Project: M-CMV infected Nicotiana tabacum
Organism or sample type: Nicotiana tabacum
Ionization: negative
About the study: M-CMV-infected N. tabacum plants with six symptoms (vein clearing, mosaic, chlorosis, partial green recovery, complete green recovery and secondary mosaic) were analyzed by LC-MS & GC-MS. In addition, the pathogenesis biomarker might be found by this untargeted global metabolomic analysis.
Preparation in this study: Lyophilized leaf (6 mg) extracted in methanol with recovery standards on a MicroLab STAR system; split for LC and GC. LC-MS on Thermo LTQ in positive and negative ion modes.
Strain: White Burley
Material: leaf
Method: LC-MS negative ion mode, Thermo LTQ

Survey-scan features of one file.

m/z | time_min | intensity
385.3 | 3.87 | 6.9e2
510.5 | 3.88 | 8.1e2
869.5 | 3.88 | 7.8e2
743.8 | 3.88 | 7.1e2
845.6 | 3.88 | 7.0e2
610.3 | 3.88 | 6.8e2
273.0 | 3.88 | 6.7e2
564.9 | 3.89 | 3.0e3
543.4 | 3.89 | 1.9e3
849.3 | 3.89 | 1.9e3
377.1 | 3.89 | 1.3e3
254.4 | 3.89 | 1.2e3
843.4 | 3.89 | 1.1e3
871.3 | 3.89 | 1.1e3
609.5 | 3.89 | 7.6e2
615.4 | 3.89 | 6.8e2
827.4 | 3.89 | 3.7e3
542.8 | 3.89 | 2.9e3
485.2 | 3.89 | 2.0e3
532.8 | 3.89 | 1.3e3
471.4 | 3.89 | 1.2e3
291.2 | 3.89 | 1.1e3
487.2 | 3.89 | 7.8e2
591.2 | 3.89 | 6.6e2
649.4 | 3.89 | 6.3e2
673.1 | 3.89 | 5.8e2
659.4 | 3.90 | 2.5e3
597.6 | 3.90 | 9.7e2
365.2 | 3.91 | 1.0e3
755.3 | 3.91 | 8.1e2
569.2 | 3.91 | 7.1e2
437.3 | 3.91 | 6.0e2
732.5 | 3.92 | 1.5e3
689.5 | 3.92 | 7.0e2
351.2 | 3.92 | 6.4e2
90.2 | 3.93 | 3.0e3
451.3 | 3.93 | 1.3e3
600.3 | 3.93 | 6.1e2
967.7 | 3.94 | 7.8e2
465.3 | 3.94 | 6.9e2
413.2 | 3.94 | 4.5e3
249.1 | 3.94 | 2.3e3
833.3 | 3.94 | 7.2e2
340.4 | 3.94 | 6.8e2
329.1 | 3.95 | 2.5e3
440.8 | 3.95 | 1.5e3
601.4 | 3.95 | 1.5e3
541.9 | 3.95 | 1.1e3
612.5 | 3.95 | 1.0e3
543.7 | 3.95 | 7.7e2
393.3 | 3.95 | 6.4e2
741.2 | 3.95 | 6.3e2
294.2 | 3.95 | 6.3e2
513.2 | 3.95 | 6.1e2
626.7 | 3.95 | 5.9e2
463.2 | 3.96 | 2.7e3
834.8 | 3.96 | 8.7e2
300.3 | 3.96 | 7.6e2
658.7 | 3.96 | 7.0e2
268.2 | 3.96 | 6.3e2
310.2 | 3.97 | 3.8e3
515.3 | 3.97 | 1.1e3
394.2 | 3.97 | 8.3e2
758.5 | 3.97 | 6.7e2
517.3 | 3.98 | 4.4e3
579.2 | 3.98 | 1.0e3
657.4 | 3.98 | 9.6e2
431.3 | 3.98 | 8.6e2
993.5 | 3.98 | 8.3e2
411.1 | 3.98 | 6.2e2
289.2 | 3.99 | 5.5e3
841.2 | 3.99 | 4.3e3
818.5 | 3.99 | 2.8e3
369.2 | 3.99 | 2.1e3
863.2 | 3.99 | 2.1e3
469.4 | 3.99 | 1.4e3
224.2 | 3.99 | 9.1e2
660.4 | 3.99 | 8.1e2
614.5 | 3.99 | 7.4e2
282.6 | 3.99 | 7.3e2
625.1 | 3.99 | 7.1e2
855.4 | 3.99 | 6.4e2
328.6 | 3.99 | 6.4e2
891.0 | 3.99 | 6.3e2
849.5 | 3.99 | 5.4e3
805.4 | 3.99 | 3.6e3
281.3 | 3.99 | 2.7e3
634.6 | 3.99 | 1.7e3
323.2 | 3.99 | 1.6e3
96.3 | 3.99 | 1.6e3
885.2 | 3.99 | 1.2e3
595.3 | 3.99 | 1.1e3
533.2 | 3.99 | 9.6e2
627.2 | 3.99 | 8.3e2
879.4 | 3.99 | 8.2e2
901.3 | 3.99 | 6.7e2
410.4 | 3.99 | 6.6e2
887.3 | 3.99 | 6.5e2
675.6 | 4.00 | 3.3e3
425.2 | 4.00 | 3.1e3
563.3 | 4.00 | 3.0e3
265.2 | 4.00 | 2.2e3
963.2 | 4.00 | 1.8e3
737.3 | 4.00 | 1.4e3
387.3 | 4.00 | 1.4e3
388.4 | 4.00 | 8.4e2
982.4 | 4.00 | 6.0e2
565.2 | 4.01 | 1.0e3
333.3 | 4.01 | 8.5e2
662.5 | 4.01 | 6.7e2
889.1 | 4.01 | 6.6e2
375.2 | 4.01 | 6.5e2
291.3 | 4.02 | 3.6e3
542.5 | 4.02 | 2.1e3
479.2 | 4.02 | 1.4e3
916.3 | 4.02 | 1.3e3
655.4 | 4.02 | 1.1e3
475.3 | 4.02 | 7.0e2
337.4 | 4.02 | 6.3e2
406.3 | 4.03 | 2.6e3
277.2 | 4.03 | 1.7e3
407.3 | 4.03 | 1.6e3
408.3 | 4.03 | 1.3e3
461.4 | 4.03 | 1.1e3
299.3 | 4.03 | 9.3e2
717.2 | 4.03 | 8.8e2
535.4 | 4.03 | 8.2e2
707.4 | 4.03 | 6.3e2
391.2 | 4.03 | 6.2e2
455.2 | 4.03 | 5.9e2
673.3 | 4.04 | 2.4e3
491.4 | 4.04 | 2.0e3
661.4 | 4.04 | 1.6e3
451.3 | 4.04 | 1.5e3
474.5 | 4.04 | 1.4e3
946.6 | 4.04 | 1.3e3
356.5 | 4.04 | 1.1e3
499.2 | 4.04 | 1.1e3
160.2 | 4.04 | 8.4e2
739.1 | 4.04 | 7.0e2
915.3 | 4.04 | 5.8e2
577.5 | 4.04 | 3.7e3
237.0 | 4.04 | 9.8e2
608.2 | 4.04 | 7.5e2
395.3 | 4.05 | 1.4e3
824.5 | 4.05 | 1.2e3
86.3 | 4.05 | 1.1e3
691.2 | 4.05 | 6.7e2
439.3 | 4.05 | 6.1e2
517.3 | 4.06 | 3.6e3
285.2 | 4.06 | 1.0e3
366.3 | 4.06 | 6.9e2
580.4 | 4.06 | 6.8e2
265.1 | 4.07 | 2.6e3
470.4 | 4.07 | 1.5e3
665.2 | 4.07 | 1.4e3
365.3 | 4.07 | 1.0e3
967.2 | 4.07 | 9.6e2
326.2 | 4.07 | 9.6e2
800.5 | 4.08 | 2.6e3
818.3 | 4.08 | 1.4e3
271.1 | 4.08 | 1.2e3
473.4 | 4.08 | 9.8e2
298.3 | 4.08 | 8.5e2
273.0 | 4.08 | 8.0e2
421.3 | 4.08 | 6.6e2
338.5 | 4.08 | 6.4e2
400.4 | 4.08 | 6.2e2
822.4 | 4.08 | 1.3e3
846.1 | 4.08 | 1.1e3
272.3 | 4.08 | 8.4e2
511.2 | 4.08 | 6.9e2
715.1 | 4.09 | 3.5e3
759.3 | 4.09 | 2.7e3
335.2 | 4.09 | 1.6e3
911.0 | 4.09 | 1.1e3
541.4 | 4.09 | 9.8e2
399.3 | 4.09 | 9.1e2
575.5 | 4.09 | 6.0e2
831.4 | 4.10 | 1.9e3
382.3 | 4.10 | 8.8e2
712.4 | 4.10 | 7.4e2
322.3 | 4.10 | 6.6e2
628.7 | 4.10 | 6.0e2
489.8 | 4.10 | 6.0e2
84.1 | 4.11 | 6.1e2
472.4 | 4.12 | 2.8e3
532.5 | 4.12 | 8.1e2
609.3 | 4.12 | 7.7e2
961.1 | 4.12 | 7.5e2
625.4 | 4.12 | 6.4e2
404.3 | 4.12 | 6.2e2
587.2 | 4.13 | 2.4e3
389.5 | 4.13 | 7.2e2
627.5 | 4.13 | 6.7e2
447.3 | 4.13 | 4.3e3
311.2 | 4.13 | 1.1e3
521.3 | 4.13 | 7.5e2
345.2 | 4.14 | 1.5e3
865.4 | 4.14 | 9.0e2
